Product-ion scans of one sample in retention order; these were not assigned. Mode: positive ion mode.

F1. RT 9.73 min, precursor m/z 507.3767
mass:
91.8909 142.1894 176.9920 192.8317 193.8748 195.0034 249.1933 313.2732 415.2198 475.3511 507.3766
norm. int.:
4 2 9 2 2 18 7 8 3 100 71

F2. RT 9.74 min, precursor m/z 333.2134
mass:
80.9479 85.1012 90.9763 102.9522 104.9681 122.9786 333.2134
norm. int.:
2 2 1 2 14 11 100

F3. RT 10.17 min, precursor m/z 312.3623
mass:
85.1011 98.9842 155.0467 184.8890 211.1095 267.1721 312.3625
norm. int.:
2 67 11 2 10 7 100

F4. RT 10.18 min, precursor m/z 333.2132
mass:
80.9480 83.0857 85.1013 91.0545 102.9525 104.9680 122.9786 333.2134
norm. int.:
1 1 2 1 1 14 11 100

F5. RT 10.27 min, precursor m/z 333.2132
mass:
80.9480 85.1014 102.9524 104.9681 122.9786 333.2134
norm. int.:
1 2 2 14 11 100

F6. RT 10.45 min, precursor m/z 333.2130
mass:
80.9480 85.1013 102.9524 104.9681 122.9786 333.2133
norm. int.:
1 2 1 13 10 100

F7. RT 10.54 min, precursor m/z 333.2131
mass:
85.1014 102.9523 104.9681 122.9787 227.2006 333.2135
norm. int.:
2 1 12 10 3 100

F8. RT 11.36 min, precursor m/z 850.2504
mass:
91.0574 149.0451 167.0557 223.0639 225.0436 239.0950 268.9784 281.0506 283.0320 285.0097 297.0826 299.0621 303.0209 341.0190 342.9988 355.0700 359.0286 371.1014 373.0803 415.0378 429.0884 445.1189
norm. int.:
38 12 16 21 13 8 8 11 3 45 4 51 5 5 5 100 42 27 8 4 27 5

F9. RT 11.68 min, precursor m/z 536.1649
mass:
91.0574 149.0450 167.0556 221.0841 223.0638 225.0430 239.0954 281.0515 283.0303 299.0620 344.9771 359.0287 415.0369 503.1091
norm. int.:
14 19 21 4 3 5 6 22 6 100 15 8 14 6

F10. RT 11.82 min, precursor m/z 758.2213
mass:
91.0574 149.0451 167.0556 221.0846 225.0430 227.0220 239.0951 268.9787 281.0510 283.0305 285.0098 295.1017 299.0619 324.9868 341.0175 342.9963 344.9760 355.0703 359.0288 415.0369 429.0900 503.1054
norm. int.:
25 24 27 12 19 3 22 2 23 4 9 2 100 2 5 2 14 16 38 16 13 7

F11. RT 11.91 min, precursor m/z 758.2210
mass:
91.0574 149.0452 167.0553 221.0845 221.7557 225.0434 227.0222 239.0950 281.0505 283.0287 285.0097 299.0620 313.3699 341.0171 342.9966 344.9765 355.0693 359.0290 415.0361 425.2160 429.0891 503.1073
norm. int.:
32 25 29 12 4 18 6 26 18 4 15 100 4 6 4 18 17 42 14 4 11 5

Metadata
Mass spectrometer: Q Exactive
Study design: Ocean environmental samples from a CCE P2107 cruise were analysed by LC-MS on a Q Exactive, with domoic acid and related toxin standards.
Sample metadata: method: Q Exactive; run type: blank
Dataset: 220420 CCEP2107JA EnvMetabOrbi
MassIVE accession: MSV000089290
